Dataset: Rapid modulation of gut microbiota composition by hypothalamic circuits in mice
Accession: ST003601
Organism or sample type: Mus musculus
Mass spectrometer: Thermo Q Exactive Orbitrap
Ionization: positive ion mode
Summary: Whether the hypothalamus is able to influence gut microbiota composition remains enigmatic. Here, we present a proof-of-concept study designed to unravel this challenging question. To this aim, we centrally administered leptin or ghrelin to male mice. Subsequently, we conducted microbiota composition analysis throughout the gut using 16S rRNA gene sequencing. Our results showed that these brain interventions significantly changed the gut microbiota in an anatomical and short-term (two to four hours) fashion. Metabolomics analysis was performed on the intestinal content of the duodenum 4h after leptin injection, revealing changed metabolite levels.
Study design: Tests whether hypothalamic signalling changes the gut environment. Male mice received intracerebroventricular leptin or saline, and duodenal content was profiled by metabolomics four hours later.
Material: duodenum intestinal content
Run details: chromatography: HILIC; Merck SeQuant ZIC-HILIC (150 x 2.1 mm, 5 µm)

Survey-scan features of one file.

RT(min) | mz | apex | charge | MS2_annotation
0.21 | 83.060 | 4.9e7 | - |
0.49 | 83.060 | 5.8e7 | 1 |
0.54 | 81.045 | 1.5e7 | 1 | C4H5N2+
0.54 | 95.060 | 7.0e6 | 1 | C5H7N2+
0.54 | 90.055 | 2.1e6 | - |
0.87 | 309.242 | 7.7e6 | - |
0.92 | 353.268 | 2.1e6 | - | C21H37O4+
0.92 | 337.274 | 1.9e6 | - | C21H37O3+
0.98 | 99.080 | 4.6e6 | - |
0.98 | 371.279 | 3.0e6 | - |
0.98 | 180.138 | 2.1e6 | - |
0.98 | 324.290 | 2.1e6 | - |
1.03 | 83.060 | 1.2e8 | 1 |
1.03 | 74.060 | 6.9e6 | - |
1.03 | 426.321 | 3.4e6 | 1 | cholic acid, C24H40O5 [M+NH4]+
1.03 | 151.061 | 1.9e6 | - |
1.15 | 152.107 | 1.3e7 | - | C9H14NO+
1.32 | 275.142 | 2.4e7 | - | C12H23N2O3S+
1.32 | 595.349 | 1.2e7 | 1 |
1.32 | 374.210 | 3.0e6 | - |
1.37 | 261.127 | 5.8e6 | 1 | C11H21N2O3S+
1.37 | 130.086 | 2.1e6 | - |
1.42 | 95.060 | 6.8e6 | - | C5H7N2+
1.42 | 195.123 | 4.0e6 | - |
1.42 | 151.061 | 2.1e6 | - | C6H7N4O+
1.42 | 140.107 | 2.0e6 | - | C8H14NO+
1.48 | 233.095 | 1.8e7 | - | C9H17N2O3S+
1.48 | 226.144 | 5.5e6 | - | C12H20NO3+
1.48 | 441.201 | 4.2e6 | - |
1.48 | 332.163 | 2.3e6 | - |
1.48 | 245.149 | 1.9e6 | - |
1.48 | 238.144 | 1.8e6 | - |
1.53 | 123.055 | 7.0e8 | 1 |
1.53 | 219.080 | 6.8e7 | - | C8H15N2O3S+
1.53 | 83.060 | 6.2e7 | - |
1.53 | 124.058 | 4.6e7 | 1 |
1.53 | 426.320 | 6.4e6 | - |
1.59 | 205.064 | 4.6e6 | 1 | C7H13N2O3S+
1.64 | 263.106 | 8.2e6 | - | C10H19N2O4S+
1.70 | 83.060 | 6.3e7 | - |
1.70 | 220.118 | 1.5e7 | - | pantothenic acid, C9H17NO5 [M+H]+
1.70 | 81.045 | 1.4e7 | - |
1.70 | 417.216 | 2.2e6 | - |
1.81 | 83.060 | 5.8e7 | - |
1.81 | 486.238 | 8.4e6 | 1 |
1.81 | 177.066 | 2.6e6 | - |
1.86 | 481.327 | 1.9e6 | 1 | C26H45N2O6+
1.92 | 203.103 | 1.2e7 | 1 |
1.92 | 90.055 | 2.4e6 | 1 |
1.92 | 277.121 | 2.3e6 | 1 | C11H21N2O4S+
1.92 | 291.155 | 2.3e6 | - | C12H23N2O6+
1.92 | 373.208 | 1.9e6 | - | C16H29N4O6+
2.02 | 429.271 | 3.8e6 | 1 |
2.02 | 183.076 | 2.8e6 | - | C8H11N2O3+
2.08 | 249.090 | 4.4e6 | 1 | C9H17N2O4S+
2.13 | 534.259 | 2.2e6 | 1 | C22H40N5O8S+
2.19 | 291.101 | 1.9e6 | - |
2.24 | 83.060 | 6.2e7 | - |
2.24 | 81.045 | 1.3e7 | - |
2.24 | 474.238 | 4.9e6 | 1 |
2.24 | 274.139 | 2.1e6 | 1 |
2.35 | 231.134 | 2.3e6 | 1 |
2.46 | 180.088 | 2.4e6 | - |
2.46 | 86.060 | 2.1e6 | 1 | C4H8NO+
2.52 | 345.176 | 9.3e6 | 1 |
2.52 | 362.203 | 1.9e6 | - |
2.63 | 170.081 | 5.2e6 | 1 | C8H12NO3+
2.63 | 224.084 | 3.2e6 | 1 | C12H15ClNO+
2.63 | 403.218 | 2.0e6 | - |
2.74 | 483.343 | 6.3e6 | 1 |
2.74 | 150.058 | 4.4e6 | - |
2.74 | 466.316 | 3.7e6 | 1 |
2.79 | 515.315 | 7.8e6 | 1 |
2.79 | 498.288 | 2.7e6 | 1 |
2.85 | 95.060 | 6.6e6 | - | C5H7N2+
2.85 | 217.118 | 2.5e6 | 1 |
2.90 | 162.058 | 4.4e7 | 1 | C6H12NO2S+
2.90 | 166.065 | 3.6e6 | - |
2.90 | 330.202 | 2.9e6 | 1 |
2.90 | 290.116 | 2.1e6 | 1 |
3.01 | 326.378 | 3.2e6 | 1 | C22H48N [M]+
3.01 | 233.113 | 2.3e6 | - | C9H17N2O5+
3.12 | 304.300 | 3.7e8 | 1 | C21H38N [M]+
3.12 | 332.331 | 1.1e8 | 1 | C23H42N [M]+
3.12 | 83.060 | 9.0e7 | 1 |
3.12 | 81.045 | 1.4e7 | - | C4H5N2+
3.23 | 102.066 | 4.4e6 | - |
3.33 | 61.040 | 3.8e8 | 1 |
3.33 | 102.066 | 3.9e7 | - |
3.33 | 531.310 | 1.1e7 | 1 | C26H47N2O7S+
3.33 | 238.099 | 9.8e6 | 1 | Ketamine, C13H16ClNO [M+H]+
3.33 | 284.331 | 5.5e6 | - | C19H42N+
3.33 | 62.043 | 5.1e6 | - |
3.39 | 61.040 | 1.5e8 | 1 |
3.39 | 325.227 | 4.8e6 | 1 | Denatonium, C21H29N2O [M]+
3.39 | 366.336 | 3.0e6 | - | C23H44NO2+
3.39 | 242.284 | 2.1e6 | - | C16H36N+
3.44 | 81.045 | 1.3e7 | - |
3.44 | 214.253 | 5.2e6 | 1 |
3.50 | 515.315 | 1.9e6 | 1 |
3.66 | 95.060 | 6.5e6 | - | C5H7N2+
3.66 | 84.064 | 3.3e6 | - |
3.72 | 148.043 | 6.4e6 | 1 | C5H10NO2S+
3.72 | 133.061 | 2.2e6 | - |
3.77 | 130.159 | 6.5e6 | 1 |
3.77 | 182.190 | 2.7e6 | 1 | C12H24N+
3.83 | 83.060 | 6.5e7 | - |
3.88 | 238.099 | 3.6e6 | 1 | C13H17ClNO+
3.88 | 175.126 | 2.0e6 | - |
4.04 | 517.331 | 1.9e7 | 1 |
4.04 | 95.060 | 6.3e6 | - | C5H7N2+
4.04 | 500.304 | 6.0e6 | 1 |
4.04 | 122.096 | 4.6e6 | 1 | C8H12N+
4.04 | 190.159 | 4.2e6 | 1 | C13H20N+
4.31 | 61.040 | 2.4e6 | - |
4.37 | 268.104 | 9.6e6 | 1 | Adenosine, C10H13N5O4 [M+H]+
4.42 | 139.050 | 6.1e6 | 1 | Urocanic acid, C6H6N2O2 [M+H]+
4.47 | 531.310 | 1.5e7 | 1 |
4.53 | 650.322 | 1.8e6 | 1 |
4.59 | 137.046 | 1.3e8 | 1 |
4.59 | 83.060 | 7.2e7 | 1 |
4.59 | 81.045 | 1.4e7 | 1 |
4.59 | 148.043 | 2.1e6 | - | C5H10NO2S+
4.59 | 138.043 | 1.9e6 | 1 |
4.64 | 136.062 | 4.1e6 | 1 | C5H6N5+
4.69 | 95.060 | 6.5e6 | - | C5H7N2+
4.75 | 136.062 | 1.5e7 | 1 |
4.81 | 189.087 | 2.8e6 | 1 | Aceglutamide, C7H12N2O4 [M+H]+
4.81 | 180.102 | 2.2e6 | 1 | C10H14NO2+
4.91 | 81.045 | 1.5e7 | - |
4.91 | 144.982 | 2.4e6 | 1 |
4.91 | 148.043 | 2.2e6 | - | C5H10NO2S+
4.91 | 220.100 | 1.9e6 | 1 | C9H18NO3S+
4.97 | 226.144 | 4.6e6 | 1 | C12H20NO3+
4.97 | 377.146 | 4.1e6 | 1 | Riboflavin, C17H20N4O6 [M+H]+
5.02 | 153.041 | 2.1e6 | - |
5.08 | 448.342 | 7.6e6 | 1 | CAR 20:4, C27H45NO4 [M+H]+
5.08 | 454.389 | 5.6e6 | 1 | C27H52NO4+
5.13 | 426.358 | 5.2e7 | 1 | C25H48NO4+
5.13 | 428.374 | 2.0e7 | 1 |
5.13 | 153.041 | 1.6e7 | 1 |
5.13 | 452.374 | 6.5e6 | 1 | C27H50NO4+
5.13 | 342.264 | 3.0e6 | 1 | CAR 12:1, C19H35NO4 [M+H]+
5.19 | 424.342 | 5.5e7 | 1 | C25H46NO4+
5.24 | 400.342 | 6.1e7 | 1 | C23H46NO4+
5.24 | 398.327 | 1.5e7 | 1 | CAR 16:1, C23H43NO4 [M+H]+
5.24 | 422.326 | 6.7e6 | 1 | C25H44NO4+
5.30 | 83.060 | 8.1e7 | - |
5.30 | 382.295 | 3.6e7 | 1 | C22H40NO4+
5.30 | 370.295 | 1.9e7 | 1 | CAR 14:1, C21H39NO4 [M+H]+
5.30 | 396.311 | 8.1e6 | 1 | C23H42NO4+
5.30 | 386.326 | 4.2e6 | 1 | CAR 15:0, C22H43NO4 [M+H]+
5.30 | 394.295 | 4.0e6 | 1 | CAR 16:3, C23H39NO4 [M+H]+
5.30 | 470.347 | 2.3e6 | - | CAR 19:2;O2, C26H47NO6 [M+H]+
5.35 | 372.311 | 1.7e7 | 1 |
5.35 | 368.279 | 1.3e7 | 1 | C21H38NO4+
5.41 | 344.279 | 9.1e6 | 1 |
5.41 | 342.264 | 4.6e6 | 1 | C19H36NO4+
5.51 | 182.154 | 6.4e6 | 1 | C11H20NO+
5.51 | 316.248 | 3.9e6 | - | CAR 10:0, C17H33NO4 [M+H]+
5.51 | 414.285 | 2.5e6 | - | CAR 15:2;O2, C22H39NO6 [M+H]+
5.51 | 162.103 | 1.8e6 | 1 | C9H12N3+
5.57 | 314.232 | 6.0e6 | 1 | CAR 10:1, C17H31NO4 [M+H]+
5.57 | 386.290 | 3.5e6 | 1 |
5.62 | 83.060 | 7.5e7 | - |
5.62 | 146.118 | 3.4e7 | 1 | C7H16NO2+
5.62 | 384.274 | 4.2e6 | 1 |
5.68 | 288.217 | 3.3e6 | - |
5.73 | 102.128 | 2.7e6 | 1 |
5.73 | 430.316 | 2.5e6 | 1 | CAR 16:1;O2, C23H43NO6 [M+H]+
5.73 | 456.332 | 2.2e6 | 1 | CAR 18:2;O2, C25H45NO6 [M+H]+
5.79 | 81.045 | 1.3e7 | - | C4H5N2+
5.89 | 113.107 | 6.0e6 | - | C6H13N2+
5.89 | 88.112 | 3.2e6 | - | C5H14N+
6.05 | 533.326 | 2.6e7 | 1 |
6.05 | 516.299 | 4.8e6 | 1 |
6.11 | 156.138 | 9.2e6 | 1 |
6.11 | 300.289 | 3.8e6 | 1 |
6.16 | 130.086 | 6.7e6 | 1 | C6H12NO2+
6.16 | 132.102 | 2.1e6 | - |
6.21 | 531.310 | 3.9e7 | 1 |
6.21 | 514.283 | 8.1e6 | 1 |
6.21 | 217.155 | 2.8e6 | 1 | C10H21N2O3+
6.21 | 105.070 | 2.7e6 | - |
6.21 | 302.305 | 2.0e6 | 1 |
6.21 | 123.100 | 2.0e6 | - |
6.32 | 358.270 | 2.3e6 | 1 |
6.32 | 144.982 | 2.2e6 | 1 |
6.32 | 100.076 | 1.8e6 | - |
6.38 | 74.096 | 5.1e6 | 1 |
6.38 | 480.277 | 3.4e6 | 1 |
6.49 | 748.527 | 2.5e6 | 1 |
6.49 | 114.066 | 2.0e6 | - |
6.49 | 776.558 | 1.9e6 | 1 |
6.49 | 316.212 | 1.9e6 | 1 | C16H30NO5+
6.54 | 116.107 | 9.2e6 | 1 | C6H14NO+
6.54 | 84.081 | 3.3e6 | - |
6.54 | 142.123 | 2.9e6 | 1 | C8H16NO+
6.54 | 724.527 | 2.0e6 | 1 |
6.60 | 246.170 | 1.0e7 | - |
6.60 | 768.553 | 9.8e6 | 1 |
6.60 | 344.254 | 4.7e6 | 1 |
6.60 | 792.553 | 2.2e6 | 1 | PE 40:6, C45H78NO8P [M+H]+
6.65 | 740.522 | 2.6e6 | 1 | PE 36:4, C41H74NO8P [M+H]+
6.71 | 742.537 | 3.2e6 | 1 | PE 36:3, C41H76NO8P [M+H]+
6.76 | 744.553 | 9.4e6 | 1 | C41H79NO8P+
6.76 | 84.081 | 4.1e6 | 1 |
6.76 | 716.522 | 3.8e6 | 1 | PE 34:2, C39H74NO8P [M+H]+
6.87 | 81.045 | 1.3e7 | - | C4H5N2+
6.87 | 232.154 | 1.0e7 | 1 | CAR 4:0, C11H21NO4 [M+H]+
6.87 | 279.170 | 3.6e6 | 1 |
6.87 | 61.040 | 2.7e6 | - |
6.98 | 83.060 | 1.6e8 | - |
6.98 | 245.186 | 1.2e7 | 1 |
7.03 | 516.299 | 1.6e7 | 1 | C26H46NO7S+
7.03 | 498.288 | 3.2e6 | 1 | C26H44NO6S+
7.08 | 533.326 | 7.4e7 | 1 |
7.14 | 102.066 | 5.1e6 | 1 | C3H8N3O+
7.14 | 106.068 | 1.9e6 | - | C4H12NS+
7.19 | 318.300 | 2.3e6 | - |
7.25 | 218.139 | 3.2e7 | 1 |
7.25 | 427.291 | 7.1e6 | 1 | C21H39N4O5+
7.25 | 279.170 | 2.3e6 | 1 |
7.30 | 123.055 | 7.7e6 | 1 | Nicotinamide, C6H6N2O [M+H]+
7.30 | 330.238 | 2.9e6 | 1 |
7.30 | 144.982 | 2.3e6 | - |
7.35 | 137.046 | 4.9e7 | 1 |
7.35 | 269.088 | 4.0e7 | 1 |
7.35 | 161.107 | 9.3e6 | 1 | C10H13N2+
7.35 | 144.081 | 7.8e6 | - | C10H10N+
7.35 | 189.123 | 3.7e6 | - | C8H17N2O3+
7.41 | 83.060 | 1.8e8 | 1 |
7.41 | 342.238 | 2.3e6 | 1 | diprotin A, C17H31N3O4 [M+H]+
7.46 | 231.170 | 2.7e7 | 1 | C11H23N2O3+
7.46 | 74.096 | 2.3e6 | 1 |
7.46 | 413.275 | 2.0e6 | 1 |
7.46 | 311.160 | 1.9e6 | 1 |
7.52 | 160.133 | 3.0e8 | 1 | C8H18NO2+
7.52 | 229.154 | 2.6e7 | 1 |
7.52 | 144.982 | 3.4e6 | - |
7.52 | 100.076 | 3.0e6 | 1 |
7.52 | 114.066 | 2.8e6 | - |
7.52 | 318.181 | 2.2e6 | - |
7.57 | 114.091 | 1.6e7 | 1 | C6H12NO+
7.57 | 263.142 | 6.5e6 | 1 | C11H23N2O3S+
7.57 | 314.207 | 5.9e6 | 1 |
7.57 | 549.320 | 5.0e6 | 1 |
7.57 | 316.223 | 4.8e6 | 1 |
7.57 | 84.081 | 3.9e6 | - | C5H10N+
7.57 | 90.091 | 2.5e6 | - | C4H12NO+
7.63 | 495.297 | 3.9e6 | 1 | C28H39N4O4+
7.63 | 160.127 | 2.7e6 | - |
7.63 | 160.128 | 2.6e6 | - |
7.63 | 526.292 | 2.4e6 | - | LPE 22:6, C27H44NO7P [M+H]+
7.63 | 160.140 | 1.9e6 | - |
7.68 | 81.045 | 1.8e7 | 1 | C4H5N2+
7.68 | 95.060 | 7.5e6 | - | C5H7N2+
7.68 | 114.066 | 2.8e6 | - |
7.68 | 233.149 | 2.3e6 | - | C10H21N2O4+
7.74 | 493.281 | 2.4e7 | 1 | C28H37N4O4+
7.74 | 478.293 | 6.2e6 | 1 |
7.74 | 196.097 | 4.5e6 | - | Tyrosine methyl ester, C10H13NO3 [M+H]+
7.74 | 768.553 | 3.0e6 | 1 |
7.74 | 102.091 | 2.0e6 | 1 |
7.79 | 482.324 | 4.3e7 | 1 |
7.79 | 480.309 | 1.2e7 | 1 |
7.79 | 60.081 | 2.8e6 | - |
7.85 | 454.293 | 2.8e7 | 1 | LPE 16:0, C21H44NO7P [M+H]+
7.85 | 352.165 | 1.9e6 | - | C20H22N3O3+
7.90 | 204.123 | 5.3e7 | 1 | C9H18NO4+
7.90 | 60.081 | 1.5e7 | 1 |
7.90 | 72.081 | 7.5e6 | 1 |
7.90 | 104.071 | 4.2e6 | - |
7.90 | 130.123 | 4.2e6 | 1 |
7.90 | 265.154 | 3.7e6 | 1 | Valylphenylalanine, C14H20N2O3 [M+H]+
7.90 | 130.109 | 3.5e6 | - |
7.90 | 218.139 | 2.3e6 | 1 |
7.90 | 401.275 | 2.0e6 | 1 | C19H37N4O5+
7.96 | 207.113 | 2.2e7 | - | C11H15N2O2+
7.96 | 316.223 | 7.0e6 | 1 | C15H30N3O4+
7.96 | 304.175 | 6.5e6 | - | CAR 7:1;O2, C14H25NO6 [M+H]+
7.96 | 328.223 | 3.3e6 | 1 |
7.96 | 132.102 | 2.2e6 | - | C6H14NO2+
8.01 | 105.110 | 5.9e7 | 1 |
8.01 | 173.128 | 1.2e7 | - | C8H17N2O2+
8.01 | 104.110 | 1.1e7 | 1 |
8.01 | 104.110 | 8.5e6 | 1 |
8.01 | 104.112 | 4.8e6 | - |
8.01 | 104.103 | 4.7e6 | - |
8.01 | 104.135 | 3.0e6 | - |
8.01 | 512.343 | 2.0e6 | 1 | C25H46N5O6+
8.06 | 104.107 | 8.2e8 | 1 |
8.12 | 810.600 | 2.9e7 | 1 | PC 38:4, C46H84NO8P [M+H]+
8.12 | 808.583 | 1.5e7 | 1 |
8.12 | 834.599 | 4.7e6 | - | PC 40:6, C48H84NO8P [M+H]+
8.12 | 413.275 | 2.2e6 | - |
8.12 | 336.191 | 2.1e6 | - | C17H26N3O4+
8.17 | 782.569 | 1.0e8 | 1 |
8.17 | 780.553 | 3.6e6 | 1 | PC 36:5, C44H78NO8P [M+H]+
8.17 | 217.154 | 2.5e6 | - |
8.23 | 302.207 | 1.2e7 | 1 |
8.23 | 756.553 | 6.4e6 | 1 | PC 34:3, C42H78NO8P [M+H]+
8.28 | 786.600 | 3.5e7 | 1 | PC 36:2, C44H84NO8P [M+H]+
8.28 | 84.284 | 5.1e6 | - |
8.34 | 166.086 | 2.9e8 | - |
8.34 | 758.570 | 9.1e7 | 1 | PC 34:2, C42H80NO8P [M+H]+
8.34 | 120.081 | 4.7e7 | - | C8H10N+
8.34 | 176.113 | 2.1e7 | - |
8.34 | 129.105 | 2.9e6 | - |
8.34 | 84.396 | 2.2e6 | - |
8.34 | 207.113 | 2.1e6 | - | C11H15N2O2+
8.39 | 734.569 | 1.9e6 | 1 |
8.45 | 83.060 | 1.1e8 | - |
8.45 | 204.123 | 9.8e7 | 1 | Acetylcarnitine, C9H17NO4 [M+H]+
8.45 | 105.110 | 1.4e7 | - |
8.45 | 332.217 | 7.2e6 | 1 |
8.45 | 326.207 | 2.2e6 | 1 |
8.45 | 215.139 | 2.1e6 | - |
8.50 | 146.117 | 1.9e7 | - | C7H16NO2+
8.50 | 240.102 | 9.4e6 | 1 | C15H14NO2+
8.50 | 95.060 | 6.9e6 | - | C5H7N2+
8.50 | 263.139 | 4.2e6 | 1 |
8.50 | 530.297 | 2.7e6 | 1 |
8.50 | 442.266 | 2.1e6 | - |
8.50 | 320.163 | 2.0e6 | 1 |
8.55 | 132.102 | 1.8e9 | 1 | C6H14NO2+
8.55 | 133.105 | 1.2e8 | 1 |
8.55 | 139.119 | 1.2e8 | - |
8.55 | 114.066 | 8.6e7 | 1 |
8.55 | 86.096 | 5.7e7 | 1 |
8.55 | 81.045 | 1.7e7 | 1 | C4H5N2+
8.55 | 373.244 | 7.3e6 | 1 |
8.55 | 138.116 | 6.2e6 | - |
8.55 | 92.110 | 4.5e6 | - |
8.55 | 159.113 | 4.4e6 | - | C7H15N2O2+
8.55 | 288.191 | 3.8e6 | 1 | C13H26N3O4+
8.55 | 138.090 | 3.0e6 | - | C8H12NO+
8.55 | 360.191 | 2.7e6 | 1 |
8.55 | 121.064 | 2.1e6 | - | C8H9O+
8.55 | 173.128 | 2.0e6 | - |
8.61 | 366.202 | 3.2e6 | 1 |
8.66 | 146.117 | 6.2e7 | 1 | C7H16NO2+
8.66 | 470.297 | 6.5e6 | 1 | C22H40N5O6+
8.66 | 484.313 | 3.3e6 | - | C23H42N5O6+
8.66 | 150.077 | 2.1e6 | - |
8.71 | 203.139 | 4.4e7 | 1 | C9H19N2O3+
8.71 | 229.154 | 9.6e6 | 1 |
8.71 | 389.239 | 6.6e6 | - |
8.71 | 403.255 | 6.3e6 | 1 | C18H35N4O6+
8.71 | 161.092 | 3.7e6 | - |
8.71 | 318.202 | 3.0e6 | 1 | C14H28N3O5+
8.71 | 300.191 | 2.0e6 | - |
8.77 | 132.102 | 8.3e8 | 1 |
8.77 | 139.119 | 1.2e8 | - |
8.77 | 703.575 | 7.5e7 | 1 |
8.77 | 262.165 | 7.2e6 | - | CAR 5:0;O, C12H23NO5 [M+H]+
8.77 | 84.064 | 4.7e6 | - |
8.77 | 92.110 | 4.1e6 | - |
8.77 | 689.558 | 4.1e6 | 1 |
8.77 | 237.087 | 2.7e6 | - | C11H13N2O4+
8.77 | 345.213 | 2.2e6 | 1 | C15H29N4O5+
8.77 | 359.228 | 2.2e6 | 1 |
8.82 | 130.086 | 3.2e7 | 1 |
8.82 | 141.066 | 2.1e7 | - |
8.82 | 81.045 | 1.6e7 | 1 |
8.82 | 160.133 | 1.2e7 | 1 |
8.82 | 237.123 | 6.3e6 | 1 |
8.82 | 123.055 | 4.8e6 | 1 |
8.88 | 205.097 | 2.4e8 | 1 | Tryptophan, C11H12N2O2 [M+H]+
8.88 | 188.071 | 5.7e7 | - |
8.88 | 568.339 | 9.9e6 | - | LPC 22:6, C30H50NO7P [M+H]+
8.88 | 95.060 | 7.9e6 | - | C5H7N2+
8.88 | 90.091 | 6.5e6 | 1 | C4H12NO+
8.88 | 84.064 | 5.6e6 | - |
8.88 | 144.081 | 2.1e6 | - |
8.88 | 274.176 | 2.1e6 | 1 |
8.93 | 520.340 | 6.3e7 | 1 | LPC 18:2, C26H50NO7P [M+H]+
8.93 | 248.149 | 2.7e7 | 1 | CAR 4:0;O, C11H21NO5 [M+H]+
8.93 | 81.045 | 1.9e7 | - |
8.93 | 116.107 | 1.3e7 | - | C6H14NO+
8.93 | 90.091 | 1.1e7 | 1 |
8.93 | 233.149 | 9.2e6 | 1 |
8.93 | 417.234 | 2.4e6 | - | C18H33N4O7+
9.04 | 524.371 | 8.4e7 | 1 |
9.04 | 522.355 | 4.1e7 | 1 | LPC 18:1, C26H52NO7P [M+H]+
9.04 | 510.355 | 3.1e6 | - |
9.10 | 496.340 | 3.7e8 | 1 | LPC 16:0, C24H50NO7P [M+H]+
9.10 | 83.060 | 1.2e8 | - |
9.10 | 494.324 | 1.9e7 | 1 |
9.10 | 118.086 | 1.2e7 | 1 |
9.10 | 613.281 | 5.6e6 | 1 |
9.10 | 518.324 | 3.2e6 | 1 | C26H49NO7P+
9.15 | 150.058 | 1.2e8 | 1 | Methionine, C5H11NO2S [M+H]+
9.15 | 156.072 | 2.8e7 | - |
9.15 | 133.032 | 8.7e6 | - | C5H9O2S+
9.15 | 112.051 | 2.7e6 | - | Cytosine, C4H5N3O [M+H]+
9.15 | 482.324 | 2.1e6 | - |
9.15 | 468.308 | 1.9e6 | - | LPC 14:0, C22H46NO7P [M+H]+
9.20 | 120.102 | 4.0e7 | 1 | C5H14NO2+
9.20 | 81.045 | 1.8e7 | - |
